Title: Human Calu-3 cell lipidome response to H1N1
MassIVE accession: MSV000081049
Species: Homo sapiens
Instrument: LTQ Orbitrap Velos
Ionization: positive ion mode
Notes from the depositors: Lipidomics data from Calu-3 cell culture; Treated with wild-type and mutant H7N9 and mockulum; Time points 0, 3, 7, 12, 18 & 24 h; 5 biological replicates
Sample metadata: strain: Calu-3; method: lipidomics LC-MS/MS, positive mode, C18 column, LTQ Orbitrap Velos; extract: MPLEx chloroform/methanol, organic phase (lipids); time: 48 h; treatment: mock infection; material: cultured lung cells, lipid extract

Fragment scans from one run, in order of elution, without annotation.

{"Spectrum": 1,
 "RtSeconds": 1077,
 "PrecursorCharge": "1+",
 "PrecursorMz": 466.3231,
 "mass": [104.0360, 105.0689, 125.0250, 180.9494, 183.9834, 185.0591, 240.0172, 241.0987, 325.2065, 381.0122, 381.7826, 388.1505, 407.2151, 413.1676, 421.3027, 424.0989, 431.3520, 434.2502, 448.3008, 449.4039, 457.2384],
 "abundance": [79.1, 3.0, 13.3, 59.9, 32.3, 3.0, 75.3, 3.8, 20.4, 4.3, 3.0, 8.2, 13.0, 3.4, 4.1, 4.9, 4.6, 5.7, 22.6, 100.0, 3.9]}

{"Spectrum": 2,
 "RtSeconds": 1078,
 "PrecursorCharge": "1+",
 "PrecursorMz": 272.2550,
 "mass": [62.0899, 226.2624, 244.3009, 254.3021, 255.2335, 256.2251],
 "abundance": [22.0, 1.1, 3.2, 11.8, 100.0, 1.4]}

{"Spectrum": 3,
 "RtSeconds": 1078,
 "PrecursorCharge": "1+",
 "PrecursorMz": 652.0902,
 "mass": [115.0739, 116.1297, 122.8624, 133.0842, 143.0681, 168.0015, 171.0623, 184.0704, 194.9408, 213.1029, 261.1304, 367.7733, 368.7864, 410.2252, 415.1843, 547.0477, 556.7580, 618.4982],
 "abundance": [52.3, 4.0, 3.5, 9.1, 100.0, 4.6, 20.5, 19.1, 4.5, 3.8, 3.9, 4.2, 4.0, 4.4, 4.1, 5.8, 4.6, 3.7]}

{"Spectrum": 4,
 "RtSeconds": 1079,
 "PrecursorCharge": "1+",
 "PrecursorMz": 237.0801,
 "mass": [91.0530, 105.0324, 116.9665, 117.0684, 133.0631, 134.9768, 152.9871, 195.0333, 227.9223, 237.0802],
 "abundance": [1.1, 1.0, 79.2, 3.4, 11.2, 10.2, 2.6, 100.0, 2.0, 5.8]}

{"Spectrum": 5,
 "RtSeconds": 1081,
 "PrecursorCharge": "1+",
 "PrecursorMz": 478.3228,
 "mass": [95.0841, 97.1005, 104.1056, 109.0995, 123.1154, 124.9981, 163.0125, 166.0607, 181.0233, 184.0705, 240.0958, 337.2686, 419.2497, 478.3219],
 "abundance": [2.8, 1.2, 100.0, 2.6, 1.4, 28.5, 1.0, 3.4, 37.1, 58.7, 38.6, 6.1, 1.5, 99.6]}

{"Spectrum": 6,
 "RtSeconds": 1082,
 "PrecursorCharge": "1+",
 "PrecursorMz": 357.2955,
 "mass": [91.0531, 105.0321, 115.0374, 117.0683, 131.0843, 133.0476, 133.0629, 193.0986, 217.0975, 219.1132, 227.9216, 237.1243, 265.9390, 267.9639, 268.9590, 279.9561, 287.0030, 298.8433, 316.8536, 317.8576, 326.8487, 339.2274],
 "abundance": [6.5, 10.0, 36.9, 21.7, 3.4, 1.9, 5.6, 2.1, 4.7, 9.2, 11.5, 14.3, 2.4, 31.7, 2.0, 2.7, 4.8, 3.2, 100.0, 4.4, 20.1, 4.8]}

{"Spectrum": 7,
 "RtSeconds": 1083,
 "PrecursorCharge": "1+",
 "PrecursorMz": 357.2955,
 "mass": [113.0613, 114.9975, 117.0461, 130.9692, 132.9277, 217.1692, 219.1350, 227.1067, 235.1705, 237.1070, 245.0972, 279.2417, 297.2484, 301.1767, 315.2549, 321.1834, 325.1538, 326.7987, 339.1275, 340.2104, 341.0050, 348.7676],
 "abundance": [12.4, 29.8, 2.4, 2.6, 23.3, 3.6, 2.2, 25.0, 2.6, 12.9, 100.0, 3.0, 5.0, 6.9, 2.9, 5.8, 4.1, 2.7, 50.7, 9.0, 3.3, 7.5]}

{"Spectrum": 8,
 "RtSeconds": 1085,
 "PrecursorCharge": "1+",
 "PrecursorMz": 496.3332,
 "mass": [104.1070, 124.9413, 183.9798, 438.3501, 478.2938, 479.3161, 487.9469],
 "abundance": [1.1, 1.4, 100.0, 1.9, 96.6, 10.7, 2.3]}

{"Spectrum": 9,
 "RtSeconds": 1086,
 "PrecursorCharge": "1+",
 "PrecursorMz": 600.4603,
 "mass": [97.0999, 99.1156, 111.1155, 113.1311, 117.0894, 127.1459, 131.0685, 133.0842, 135.0995, 156.1001, 169.1923, 175.0940, 177.1096, 184.0706, 213.2175, 221.1350, 257.2439, 283.1744, 301.2681, 415.2465],
 "abundance": [4.7, 2.1, 3.6, 2.6, 10.6, 1.2, 3.4, 100.0, 1.7, 1.1, 2.9, 1.5, 27.5, 5.1, 1.9, 3.3, 4.4, 1.1, 1.9, 2.2]}

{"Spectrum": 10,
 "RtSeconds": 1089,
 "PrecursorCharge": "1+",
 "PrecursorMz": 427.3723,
 "mass": [91.0541, 95.0843, 101.0584, 105.0320, 109.0997, 111.0425, 120.0249, 121.0263, 123.1154, 129.0528, 147.0629, 294.2050, 368.1003],
 "abundance": [1.8, 14.1, 72.3, 3.4, 9.9, 100.0, 1.6, 1.7, 3.6, 33.8, 2.4, 1.8, 1.7]}

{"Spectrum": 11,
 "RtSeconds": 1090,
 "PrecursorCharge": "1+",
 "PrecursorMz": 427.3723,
 "mass": [110.9869, 128.9570, 141.1607, 185.0939, 251.1859, 269.1366, 283.2845, 287.1726, 299.3190, 315.3003, 322.9422, 367.1253, 371.0361, 391.4056, 409.2958, 410.2841],
 "abundance": [5.1, 15.6, 2.9, 4.9, 1.9, 100.0, 1.1, 24.1, 2.4, 1.2, 1.1, 2.2, 6.1, 1.1, 7.5, 2.2]}

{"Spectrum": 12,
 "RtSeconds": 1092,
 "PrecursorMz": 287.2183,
 "mass": [149.1931, 177.0267, 183.0622, 187.0378, 189.1323, 200.1554, 203.0282, 209.2533, 213.1188, 223.1080, 225.0589, 227.1562, 231.0999, 241.1891, 243.2393, 245.1786, 246.0989, 251.0686, 255.2258, 256.9272, 269.1776, 270.0425],
 "abundance": [2.0, 100.0, 2.7, 2.0, 2.7, 2.5, 2.8, 2.3, 3.5, 5.7, 3.1, 11.6, 5.9, 3.8, 8.6, 9.8, 2.4, 5.8, 8.5, 2.1, 37.3, 16.7]}

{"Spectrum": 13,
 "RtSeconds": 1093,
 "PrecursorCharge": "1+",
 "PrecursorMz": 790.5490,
 "mass": [227.2114, 403.2723, 505.5439, 518.3653, 591.4230, 605.5381, 606.3419, 607.3002, 649.5939, 651.1647, 705.1493, 728.4568, 731.0143, 734.3300, 746.8385, 748.8281, 772.6123, 773.6251],
 "abundance": [1.2, 1.3, 1.1, 1.4, 16.8, 100.0, 1.3, 1.1, 1.3, 1.0, 1.9, 1.3, 2.7, 1.5, 1.0, 1.0, 3.0, 19.6]}

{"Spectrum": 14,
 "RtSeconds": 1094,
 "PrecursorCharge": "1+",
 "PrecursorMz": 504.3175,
 "mass": [108.0429, 143.8207, 158.8584, 172.0904, 251.1000, 252.1042, 281.7938, 292.1865, 297.0610, 332.2907, 363.2845, 375.1670, 421.8660, 424.7491, 431.2283, 487.2898],
 "abundance": [23.1, 3.8, 4.3, 3.4, 9.9, 9.7, 3.4, 3.3, 5.4, 5.8, 100.0, 85.9, 3.4, 4.5, 60.2, 15.8]}

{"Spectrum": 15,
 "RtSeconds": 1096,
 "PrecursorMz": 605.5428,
 "mass": [93.0687, 95.0843, 97.0999, 107.0842, 109.0997, 111.1153, 121.0995, 123.1151, 125.1307, 133.0839, 135.1149, 137.1304, 149.1304, 151.1456, 153.1249, 163.1463, 165.0890, 247.2376, 265.2487, 267.2654, 306.2468, 605.5407],
 "abundance": [15.0, 100.0, 55.3, 15.2, 69.0, 25.0, 39.0, 31.7, 6.2, 12.8, 37.4, 13.9, 18.0, 8.5, 6.5, 7.2, 5.3, 13.0, 30.0, 7.9, 6.3, 94.5]}

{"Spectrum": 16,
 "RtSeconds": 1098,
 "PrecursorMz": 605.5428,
 "mass": [247.1235, 265.2834, 267.2465, 321.3630, 322.8882, 441.7412, 442.3940, 448.1958, 495.3099, 505.4169, 517.3856, 519.5098, 520.4135, 544.9711, 546.2488, 547.4233, 559.3877, 561.8492, 569.3201, 570.4676, 587.3987, 588.4573],
 "abundance": [3.1, 14.7, 4.9, 3.1, 2.6, 2.9, 6.4, 4.2, 2.6, 2.4, 2.6, 2.4, 10.1, 3.1, 15.1, 81.5, 2.9, 2.5, 4.0, 5.0, 28.7, 100.0]}

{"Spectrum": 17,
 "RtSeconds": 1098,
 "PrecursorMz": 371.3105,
 "mass": [101.0584, 111.0425, 116.9665, 118.9822, 129.0529, 133.0845, 138.9909, 147.0630, 159.0114, 161.0285, 192.8949, 195.0331, 252.9512, 268.2591, 268.9459, 285.0055, 310.9922, 314.9901, 329.0027, 353.0406, 355.0659, 361.9578],
 "abundance": [4.4, 10.1, 17.6, 2.1, 10.2, 1.6, 1.3, 1.6, 1.9, 1.6, 1.9, 100.0, 1.6, 2.3, 8.4, 2.2, 7.5, 1.6, 6.1, 2.3, 1.3, 2.0]}

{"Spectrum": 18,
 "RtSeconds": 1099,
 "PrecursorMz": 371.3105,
 "mass": [111.0705, 128.9772, 147.0278, 159.0707, 194.9922, 227.0738, 228.1372, 241.1567, 258.2564, 259.1154, 268.2657, 271.0086, 301.2063, 311.0367, 313.0509, 315.1136, 327.1996, 329.0071, 335.2411, 353.1873, 354.2156, 355.0440],
 "abundance": [2.6, 22.8, 14.9, 1.3, 2.6, 10.7, 15.8, 27.2, 3.4, 100.0, 3.2, 1.2, 2.2, 2.4, 2.9, 17.8, 1.1, 17.6, 1.1, 18.9, 27.6, 17.7]}

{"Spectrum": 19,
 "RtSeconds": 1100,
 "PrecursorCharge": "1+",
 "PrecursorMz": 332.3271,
 "mass": [91.0531, 119.0840, 212.2343, 214.2496, 290.2436, 332.3267],
 "abundance": [1.2, 77.7, 20.8, 3.3, 1.6, 100.0]}

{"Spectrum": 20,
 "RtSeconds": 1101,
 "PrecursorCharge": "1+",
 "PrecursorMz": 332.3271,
 "mass": [119.0407, 212.1596, 214.2261, 237.1628, 240.2615, 246.9274, 248.0405, 251.1873, 273.1951, 274.1038, 290.2082, 314.2942, 315.2329],
 "abundance": [59.4, 100.0, 22.4, 1.2, 3.5, 1.0, 1.6, 1.1, 1.4, 2.0, 11.3, 4.5, 4.4]}

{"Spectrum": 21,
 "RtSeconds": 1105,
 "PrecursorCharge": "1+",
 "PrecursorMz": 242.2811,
 "mass": [95.0858, 109.1101, 111.0800, 136.1756, 138.0973, 141.0041, 164.1423, 165.1361, 169.2213, 182.0851, 196.1376, 198.9455, 200.1534, 201.1328, 207.1916, 214.2634, 224.1396, 225.1373, 225.9778],
 "abundance": [3.9, 3.1, 3.2, 4.9, 2.7, 8.0, 11.3, 11.4, 6.0, 11.4, 5.4, 7.6, 4.3, 2.8, 4.5, 14.9, 100.0, 43.1, 4.1]}

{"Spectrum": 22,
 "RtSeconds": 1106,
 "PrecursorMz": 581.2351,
 "mass": [184.0713, 198.9698, 201.1094, 239.0429, 295.1062, 337.0192, 393.0805, 443.3039, 469.1105, 525.1721, 581.2335],
 "abundance": [1.7, 1.4, 1.1, 1.7, 1.0, 5.9, 15.0, 2.2, 12.0, 100.0, 74.3]}

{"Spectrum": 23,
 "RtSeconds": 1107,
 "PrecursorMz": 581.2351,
 "mass": [377.1265, 435.2946, 443.3090, 489.8602, 493.2142, 494.5220, 495.3284, 517.0266, 521.1971, 522.4033, 523.3185, 524.2896, 525.1713, 526.2231, 527.1303, 536.2527, 537.2150, 545.3852, 563.3433, 564.4038, 571.8387, 572.6668],
 "abundance": [1.3, 2.0, 2.4, 2.0, 1.3, 1.3, 1.4, 1.7, 1.4, 2.0, 2.4, 2.3, 100.0, 10.0, 2.0, 1.7, 1.5, 1.6, 12.4, 5.5, 1.7, 2.1]}

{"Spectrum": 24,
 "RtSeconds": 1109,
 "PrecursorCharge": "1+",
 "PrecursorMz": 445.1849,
 "mass": [159.0660, 185.1298, 213.1743, 215.0750, 223.0219, 241.1505, 243.2361, 271.1471, 279.0868, 325.1819, 333.0106, 335.1530, 341.0465, 353.1570, 381.0708, 389.1312, 427.3203, 429.1388, 436.8083],
 "abundance": [3.0, 1.5, 1.7, 13.9, 1.4, 25.9, 2.6, 33.7, 13.4, 1.1, 13.1, 65.3, 1.5, 7.7, 1.2, 100.0, 2.1, 2.4, 1.8]}

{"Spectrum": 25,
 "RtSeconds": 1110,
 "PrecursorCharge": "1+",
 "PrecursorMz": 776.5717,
 "mass": [107.9889, 114.0560, 114.0585, 133.0837, 184.0706, 185.0732, 212.9580, 300.8354, 348.0326, 584.0758, 585.5902, 659.8718],
 "abundance": [4.8, 4.3, 4.5, 8.0, 100.0, 10.5, 5.5, 6.0, 5.9, 7.0, 6.0, 6.6]}

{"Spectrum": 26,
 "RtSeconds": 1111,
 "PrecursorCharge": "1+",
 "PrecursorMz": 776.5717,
 "mass": [180.9933, 184.1235, 283.1766, 359.0812, 397.2960, 441.3633, 464.4568, 492.4333, 516.5051, 548.1920, 591.5494, 592.6372, 631.4662, 670.4886, 691.3719, 715.5413, 718.5258, 732.4253, 733.5835, 758.6112, 759.5061, 776.5751],
 "abundance": [2.3, 6.6, 2.9, 3.4, 2.3, 3.7, 2.6, 2.5, 2.7, 2.4, 100.0, 3.2, 2.5, 2.4, 4.2, 6.6, 4.1, 4.1, 3.7, 6.1, 13.1, 24.2]}

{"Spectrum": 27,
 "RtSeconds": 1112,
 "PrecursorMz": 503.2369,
 "mass": [281.0511, 297.0413, 362.3754, 365.3188, 367.3972, 391.2689, 415.1565, 431.2775, 434.0909, 440.3644, 442.4537, 443.1581, 444.2469, 445.2299, 447.2603, 459.9666, 464.9102, 467.4708, 481.6510, 485.3241, 486.3849, 494.5310],
 "abundance": [4.0, 12.7, 12.1, 5.8, 5.2, 4.6, 4.5, 5.4, 4.4, 5.2, 3.9, 17.1, 13.2, 11.7, 4.0, 5.9, 4.3, 5.0, 7.2, 53.8, 100.0, 21.8]}

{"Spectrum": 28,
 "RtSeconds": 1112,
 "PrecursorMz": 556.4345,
 "mass": [91.0530, 93.0687, 95.0843, 97.0999, 103.0377, 105.0685, 107.0841, 109.0998, 117.0682, 117.0893, 119.0839, 121.0995, 131.0838, 133.0841, 135.1146, 145.0991, 147.1146, 159.1144, 161.1304, 177.1095, 356.2900, 415.2783],
 "abundance": [5.3, 6.2, 6.2, 3.4, 3.8, 5.3, 4.9, 3.2, 5.1, 4.9, 7.1, 4.8, 7.3, 65.0, 2.9, 3.7, 3.1, 3.3, 2.6, 16.5, 4.6, 100.0]}

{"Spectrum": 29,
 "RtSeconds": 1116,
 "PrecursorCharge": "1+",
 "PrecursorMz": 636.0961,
 "mass": [92.0449, 99.0429, 99.0793, 106.8905, 109.0634, 127.0737, 133.0846, 136.9954, 155.0682, 173.0783, 179.1565, 184.0712, 200.9027, 378.8696, 472.9139, 506.8897, 517.0385, 533.6223, 564.4949, 573.0638, 605.3845],
 "abundance": [1.9, 14.7, 9.4, 1.9, 25.6, 88.4, 1.9, 1.9, 12.9, 6.6, 2.2, 2.6, 1.7, 2.2, 2.1, 2.0, 10.7, 1.8, 1.8, 100.0, 1.8]}

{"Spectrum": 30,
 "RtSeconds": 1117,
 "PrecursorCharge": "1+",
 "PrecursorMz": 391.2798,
 "mass": [71.0394, 113.0640, 148.9377, 166.9111, 258.9942, 261.2011, 278.1419, 279.0651, 280.1168, 331.1942, 355.2513, 373.1622, 374.1714],
 "abundance": [6.7, 27.9, 88.0, 21.4, 1.2, 21.7, 2.5, 100.0, 1.3, 1.2, 2.0, 10.5, 1.6]}

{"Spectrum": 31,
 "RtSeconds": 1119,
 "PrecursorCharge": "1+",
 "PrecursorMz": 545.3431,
 "mass": [235.1042, 283.3488, 284.2957, 430.4723, 441.2811, 442.9840, 448.3698, 456.9843, 459.5047, 460.2343, 483.0684, 485.1023, 486.2328, 487.1264, 488.1382, 500.4302, 501.2816, 509.3745, 525.2716, 527.4170, 528.4633, 536.7950],
 "abundance": [12.7, 15.7, 17.7, 14.7, 22.8, 8.7, 8.4, 17.0, 9.3, 15.3, 13.9, 36.7, 15.1, 29.6, 10.4, 11.8, 12.4, 13.6, 12.5, 100.0, 38.8, 9.3]}

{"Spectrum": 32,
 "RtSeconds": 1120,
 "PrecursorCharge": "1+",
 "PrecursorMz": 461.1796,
 "mass": [215.1469, 241.2001, 271.1659, 279.0933, 335.1987, 349.1114, 377.1184, 405.0840, 433.1450, 434.0626, 443.3965],
 "abundance": [1.1, 1.5, 4.1, 2.6, 13.5, 1.6, 1.2, 16.8, 100.0, 1.6, 1.5]}

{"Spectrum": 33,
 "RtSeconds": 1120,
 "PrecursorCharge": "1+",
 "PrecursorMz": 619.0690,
 "mass": [99.0429, 99.0792, 109.0634, 127.0737, 155.0681, 173.0783, 305.9781, 505.0329, 517.0382, 545.0726, 573.0637],
 "abundance": [29.0, 16.0, 67.6, 100.0, 4.2, 1.0, 1.2, 1.1, 28.3, 1.0, 22.6]}

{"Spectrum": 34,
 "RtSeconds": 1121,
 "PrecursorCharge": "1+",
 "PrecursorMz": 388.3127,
 "mass": [110.0177, 111.0188, 133.0841, 143.0835, 173.8192, 176.8956, 177.1102, 187.9522, 223.0485, 241.0575, 255.2298, 269.2440, 279.1098, 297.1201, 323.2424, 328.9548, 333.0600, 338.9231, 384.1419],
 "abundance": [2.8, 3.6, 12.5, 2.6, 2.9, 2.6, 5.0, 2.6, 45.1, 5.0, 4.3, 100.0, 10.0, 9.3, 3.1, 3.1, 16.9, 2.4, 3.1]}

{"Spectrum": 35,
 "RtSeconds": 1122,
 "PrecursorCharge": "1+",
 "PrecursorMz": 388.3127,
 "mass": [226.1233, 227.1595, 229.1778, 267.1664, 269.2724, 279.2825, 297.2122, 302.8880, 307.1058, 311.1887, 325.3275, 328.2117, 332.0873, 333.1292, 342.1112, 344.0978, 346.9856, 353.1143, 359.2056, 370.4558, 371.2195, 377.0472],
 "abundance": [2.4, 2.7, 2.0, 2.0, 50.0, 2.9, 3.6, 3.6, 1.9, 3.6, 4.2, 11.5, 8.8, 9.5, 2.1, 3.1, 2.3, 2.0, 2.6, 16.0, 100.0, 2.7]}

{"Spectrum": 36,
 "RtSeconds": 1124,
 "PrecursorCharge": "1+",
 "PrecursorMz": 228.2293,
 "mass": [88.1111, 101.9903, 116.0728, 121.0839, 127.9335, 130.0812, 140.0525, 141.1293, 157.1312, 158.1413, 164.2063, 164.8540, 169.1895, 175.1777, 182.1984, 186.2138, 192.0897, 193.1813, 210.1519, 211.1830],
 "abundance": [33.2, 19.3, 40.8, 13.4, 7.1, 15.6, 7.9, 9.1, 4.8, 26.9, 7.3, 16.9, 21.4, 6.2, 9.3, 16.9, 22.5, 22.2, 89.6, 100.0]}

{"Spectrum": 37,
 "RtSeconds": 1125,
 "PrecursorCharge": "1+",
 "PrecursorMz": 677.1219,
 "mass": [184.0900, 283.1133, 372.7850, 491.2087, 515.3818, 538.2724, 547.4392, 589.5269, 592.1630, 597.3864, 599.2934, 603.3970, 616.7293, 617.6398, 619.3372, 620.2587, 621.4885, 633.6065, 642.3441, 658.3375, 659.5074, 668.1859],
 "abundance": [16.8, 12.9, 6.8, 9.5, 100.0, 8.1, 6.7, 16.7, 19.9, 8.5, 8.4, 7.4, 14.9, 18.1, 14.2, 42.5, 13.9, 10.2, 10.6, 53.5, 61.6, 12.4]}

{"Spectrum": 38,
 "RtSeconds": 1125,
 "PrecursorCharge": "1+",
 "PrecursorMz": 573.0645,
 "mass": [109.0635, 127.0737, 128.0679, 133.0844, 167.9766, 176.0092, 181.2033, 184.0707, 222.8350, 227.8227, 255.2293, 352.8652, 418.3257, 429.2311, 455.6829, 488.3058, 491.0277, 511.2079, 517.0376, 520.8568, 573.0632],
 "abundance": [100.0, 31.3, 2.2, 6.2, 3.2, 1.9, 2.0, 27.9, 1.7, 1.8, 3.2, 2.0, 2.3, 13.9, 2.1, 2.9, 3.5, 4.7, 41.2, 2.0, 66.7]}

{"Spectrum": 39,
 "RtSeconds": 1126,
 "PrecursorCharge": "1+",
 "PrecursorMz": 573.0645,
 "mass": [184.1641, 310.0089, 427.4187, 437.3632, 440.4899, 455.9947, 461.3441, 488.3479, 499.3018, 509.4378, 511.3808, 512.4550, 513.2986, 514.5248, 515.5117, 517.1559, 554.5234, 555.4030, 556.4234, 561.7612, 564.2521, 565.2258],
 "abundance": [32.0, 6.0, 8.7, 8.1, 10.6, 9.5, 6.1, 53.4, 9.7, 6.1, 11.0, 14.1, 10.0, 26.1, 9.0, 14.8, 35.7, 100.0, 25.2, 8.8, 31.4, 6.6]}

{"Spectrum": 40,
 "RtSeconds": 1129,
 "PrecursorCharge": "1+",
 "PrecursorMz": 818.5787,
 "mass": [184.1133, 255.1408, 456.3268, 497.1618, 609.7541, 614.3461, 633.5463, 665.3585, 677.6052, 688.3739, 691.5841, 692.3154, 712.6526, 720.4653, 731.5637, 757.4803, 758.5226, 759.4458, 776.3671, 800.6396, 801.6112, 803.4413],
 "abundance": [1.5, 9.7, 2.0, 1.5, 2.1, 2.2, 100.0, 3.3, 2.3, 1.6, 1.5, 1.4, 2.5, 2.1, 13.0, 1.8, 2.9, 5.7, 2.0, 5.1, 13.1, 1.6]}

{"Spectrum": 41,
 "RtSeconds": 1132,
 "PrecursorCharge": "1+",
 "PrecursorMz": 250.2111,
 "mass": [105.0323, 112.1449, 115.0616, 132.8297, 134.9301, 142.8382, 159.2081, 164.9183, 178.2038, 192.0240, 204.1367, 223.9738, 232.0727, 232.0954, 241.9840, 250.2106],
 "abundance": [1.4, 1.0, 1.0, 0.9, 1.0, 0.9, 0.9, 3.0, 1.0, 1.3, 2.0, 7.6, 3.0, 0.8, 25.5, 100.0]}

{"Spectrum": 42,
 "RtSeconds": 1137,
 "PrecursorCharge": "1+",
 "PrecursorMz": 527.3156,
 "mass": [135.0457, 191.1573, 276.1659, 317.0229, 327.1192, 328.3287, 342.3450, 398.1219, 451.4271, 454.0688, 466.9083, 467.8685, 469.3044, 470.3683, 481.2259, 484.3060, 492.4854, 509.2818, 510.3197, 511.1592, 518.4434, 519.5989],
 "abundance": [1.7, 28.1, 1.6, 1.7, 2.5, 1.4, 1.6, 31.1, 1.9, 37.2, 6.8, 1.6, 4.0, 1.3, 2.2, 5.8, 1.3, 21.9, 100.0, 2.7, 8.2, 1.4]}

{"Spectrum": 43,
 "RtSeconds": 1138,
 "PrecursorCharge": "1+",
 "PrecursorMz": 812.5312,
 "mass": [207.9329, 287.0278, 443.4303, 454.3405, 528.4103, 545.4894, 584.3669, 605.6045, 626.5671, 627.5847, 645.6540, 658.4504, 685.4869, 711.4087, 714.7253, 725.5782, 756.3529, 776.5781, 794.4318, 795.6770, 803.6260, 812.5289],
 "abundance": [90.7, 1.9, 2.5, 7.9, 3.1, 2.0, 1.9, 100.0, 1.9, 61.1, 3.0, 2.2, 2.2, 2.2, 64.9, 99.9, 2.5, 6.2, 13.2, 8.3, 2.2, 28.4]}

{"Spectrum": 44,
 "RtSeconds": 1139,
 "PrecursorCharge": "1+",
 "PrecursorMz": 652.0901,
 "mass": [111.0427, 115.0739, 125.0583, 143.0683, 149.9727, 157.0496, 171.0629, 184.0694, 212.7513, 288.8936, 307.2863, 332.3244, 368.1328, 375.1578, 386.2606, 391.8988, 428.4008, 546.0302, 547.0491, 572.2487, 576.0746, 576.1236],
 "abundance": [2.0, 46.2, 4.1, 100.0, 1.4, 1.4, 24.2, 1.5, 1.3, 1.3, 1.4, 2.7, 1.3, 1.4, 1.6, 1.4, 1.6, 1.2, 8.3, 1.8, 1.1, 1.1]}

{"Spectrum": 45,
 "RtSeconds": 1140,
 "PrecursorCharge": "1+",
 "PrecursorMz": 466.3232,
 "mass": [104.1057, 124.9981, 181.0234, 184.0706, 240.0960, 466.3221],
 "abundance": [28.9, 2.4, 7.5, 10.4, 12.1, 100.0]}

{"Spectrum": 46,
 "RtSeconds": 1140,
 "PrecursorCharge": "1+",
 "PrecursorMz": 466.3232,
 "mass": [104.0591, 124.9729, 180.9560, 184.0475, 240.0095, 285.1342, 326.7975, 355.0972, 373.6644, 381.0290, 406.2179, 407.2226, 409.3720, 421.2550, 422.1514, 430.1081, 431.3638, 444.4062, 448.2437, 449.3107, 450.4742, 466.3237],
 "abundance": [13.5, 1.2, 11.6, 2.5, 14.3, 0.6, 0.6, 0.7, 0.8, 0.8, 2.9, 4.5, 0.7, 3.4, 0.8, 1.2, 1.0, 0.7, 6.5, 7.5, 0.6, 100.0]}

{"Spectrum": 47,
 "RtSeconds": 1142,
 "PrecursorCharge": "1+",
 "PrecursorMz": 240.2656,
 "mass": [57.0646, 110.0856, 126.0776, 133.0282, 134.0506, 135.1113, 137.0231, 154.1100, 193.0497, 195.1704, 198.1806, 213.9323, 222.1986, 223.1281],
 "abundance": [8.1, 7.2, 8.7, 9.0, 10.3, 22.9, 13.7, 12.8, 4.6, 15.2, 13.2, 21.9, 100.0, 61.9]}

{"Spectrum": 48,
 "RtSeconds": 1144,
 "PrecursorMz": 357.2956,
 "mass": [115.0374, 133.0469, 227.9222, 267.9636, 272.1922, 285.0055, 287.0020, 298.8429, 316.8535, 317.8590, 326.8493, 328.0865, 329.1309, 330.1342, 339.2248],
 "abundance": [39.2, 3.1, 4.5, 20.3, 9.0, 3.1, 7.6, 3.2, 60.2, 2.6, 12.3, 64.7, 100.0, 21.2, 6.1]}

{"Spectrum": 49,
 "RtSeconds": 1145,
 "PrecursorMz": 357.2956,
 "mass": [113.1398, 114.9510, 132.9903, 167.0186, 213.1047, 227.2327, 239.0465, 245.0637, 267.9324, 272.2212, 287.2029, 297.3075, 301.2039, 311.2288, 312.2653, 313.1645, 315.1371, 321.1943, 329.3718, 339.2043, 340.1117, 341.0751],
 "abundance": [11.9, 30.5, 21.4, 3.6, 2.3, 10.8, 4.3, 100.0, 2.0, 6.7, 1.8, 3.7, 4.8, 3.3, 4.8, 4.5, 2.3, 2.6, 3.1, 27.7, 13.7, 2.6]}

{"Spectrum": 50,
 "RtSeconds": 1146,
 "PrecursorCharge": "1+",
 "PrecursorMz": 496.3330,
 "mass": [104.1057, 184.0707, 258.1066, 313.2693, 478.3224, 496.3326],
 "abundance": [43.5, 100.0, 2.3, 3.3, 8.8, 17.5]}

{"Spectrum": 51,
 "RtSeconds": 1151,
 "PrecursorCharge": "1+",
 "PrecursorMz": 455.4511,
 "mass": [146.9753, 184.1930, 199.0563, 219.1193, 227.1113, 228.2200, 255.2542, 283.2152, 295.2950, 296.3204, 314.3208, 329.2780, 350.6922, 370.1745, 375.0563, 381.3590, 395.1106, 397.2838, 410.8766, 411.4872, 437.3011, 438.4297],
 "abundance": [5.4, 4.5, 7.8, 4.5, 3.7, 100.0, 6.5, 5.4, 3.7, 3.7, 41.0, 5.9, 4.8, 10.4, 3.7, 3.8, 18.1, 3.9, 3.9, 10.1, 54.2, 20.3]}

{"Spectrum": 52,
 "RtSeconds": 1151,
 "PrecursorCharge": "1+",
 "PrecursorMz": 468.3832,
 "mass": [104.1057, 105.1088, 124.9981, 133.0841, 177.1098, 181.0231, 184.0706, 240.0963, 241.0985],
 "abundance": [100.0, 1.9, 8.4, 14.6, 2.8, 2.2, 31.2, 2.3, 1.1]}

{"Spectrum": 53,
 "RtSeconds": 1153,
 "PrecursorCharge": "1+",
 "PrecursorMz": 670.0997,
 "mass": [243.0982, 265.0395, 331.1264, 480.7761, 481.3818, 484.3759, 486.3497, 488.0922, 489.0576, 555.2645, 609.4064, 611.2142, 613.8719, 624.3196, 626.0755, 633.1833, 634.0795, 636.3105, 641.6360, 642.9642, 652.3364, 653.4607],
 "abundance": [13.0, 13.1, 13.1, 16.4, 14.8, 13.1, 18.2, 13.7, 15.0, 17.9, 38.3, 27.9, 15.2, 13.6, 12.7, 21.1, 26.5, 12.6, 19.7, 14.4, 100.0, 39.9]}

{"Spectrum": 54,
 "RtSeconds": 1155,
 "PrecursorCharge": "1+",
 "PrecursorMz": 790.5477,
 "mass": [177.1532, 184.1852, 265.3162, 271.2224, 315.2506, 353.1183, 397.4198, 441.4651, 485.2274, 503.3574, 518.3433, 591.5219, 605.5862, 606.3246, 685.6168, 703.6786, 729.5959, 730.8401, 755.6047, 763.5641, 772.2288, 773.6000],
 "abundance": [1.2, 1.8, 3.4, 3.8, 6.4, 1.8, 2.5, 1.3, 1.4, 1.1, 1.9, 8.2, 76.2, 1.9, 2.8, 1.3, 1.1, 1.1, 1.6, 1.1, 5.1, 100.0]}

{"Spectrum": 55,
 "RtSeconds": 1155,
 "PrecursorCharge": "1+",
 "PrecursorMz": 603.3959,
 "mass": [93.0685, 95.0844, 97.1000, 104.1057, 107.0844, 109.0998, 111.1157, 121.0995, 123.1148, 135.1150, 137.1311, 146.9799, 149.1301, 156.0635, 157.0659, 163.1454, 263.2343, 265.2479, 283.2574, 459.2417, 486.2616, 518.3129],
 "abundance": [8.4, 44.2, 10.5, 63.6, 6.9, 26.4, 7.9, 14.7, 15.4, 13.8, 5.2, 6.3, 8.2, 5.8, 4.9, 5.8, 4.8, 13.7, 4.5, 100.0, 5.8, 31.5]}

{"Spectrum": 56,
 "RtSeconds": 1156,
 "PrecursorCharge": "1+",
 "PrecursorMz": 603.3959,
 "mass": [219.2767, 262.1129, 283.1810, 316.2698, 321.2931, 328.0750, 375.1376, 384.4440, 499.4148, 501.3595, 518.3240, 518.9948, 524.7664, 529.2776, 543.3920, 545.5007, 547.6064, 559.1371, 585.4292, 586.4043, 594.1052, 603.3965],
 "abundance": [2.8, 3.1, 3.2, 3.9, 4.2, 2.8, 2.7, 2.7, 4.0, 2.6, 100.0, 6.8, 2.8, 2.8, 6.8, 27.2, 3.9, 5.4, 10.4, 4.6, 3.3, 48.9]}

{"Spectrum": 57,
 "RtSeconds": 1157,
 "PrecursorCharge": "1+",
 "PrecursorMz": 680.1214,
 "mass": [104.1058, 117.0087, 133.0842, 184.0706, 193.1174, 270.2387, 286.7801, 292.2313, 295.3369, 316.7928, 336.9412, 340.8377, 351.0933, 417.0926, 458.0893, 459.2422, 479.2933, 518.3190, 537.0247, 538.2476, 612.5070, 624.1531],
 "abundance": [51.7, 18.4, 29.4, 100.0, 12.1, 23.1, 11.3, 15.2, 11.5, 13.3, 10.4, 11.8, 12.1, 13.7, 11.2, 69.3, 15.0, 29.9, 10.9, 14.1, 14.1, 14.1]}

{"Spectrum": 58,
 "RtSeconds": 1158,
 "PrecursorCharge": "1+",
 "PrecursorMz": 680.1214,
 "mass": [392.2976, 410.3155, 451.1099, 479.3798, 491.4183, 495.3603, 496.3125, 518.3364, 560.4343, 592.6902, 595.2870, 619.5415, 620.4097, 621.6702, 623.2585, 624.2587, 635.3958, 636.1975, 661.5819, 662.4536, 663.4745, 670.6948],
 "abundance": [7.4, 6.0, 5.4, 10.0, 5.9, 8.8, 5.9, 37.0, 5.9, 5.2, 9.2, 16.9, 9.1, 6.3, 22.1, 42.7, 7.5, 13.4, 37.1, 100.0, 22.7, 8.4]}

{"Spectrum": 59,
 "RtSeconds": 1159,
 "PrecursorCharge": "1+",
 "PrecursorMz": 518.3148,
 "mass": [104.1057, 146.9796, 176.9899, 313.2693, 415.2157, 417.2320, 459.2418, 518.3156],
 "abundance": [61.7, 26.7, 3.2, 21.4, 3.2, 1.8, 100.0, 1.2]}

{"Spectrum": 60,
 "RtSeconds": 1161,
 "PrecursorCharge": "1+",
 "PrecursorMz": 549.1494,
 "mass": [117.0541, 184.1225, 429.3378, 433.3394, 443.2639, 444.0892, 461.3394, 462.2811, 489.3651, 491.2926, 493.3335, 500.2281, 502.4433, 505.3616, 513.4256, 514.4227, 517.4080, 530.4442, 531.3988, 532.2121, 540.1513, 540.9907],
 "abundance": [9.4, 6.8, 4.4, 13.0, 8.6, 14.1, 9.4, 5.8, 19.6, 9.5, 24.6, 4.7, 7.6, 4.5, 10.8, 7.3, 4.8, 18.6, 61.0, 100.0, 11.9, 7.5]}
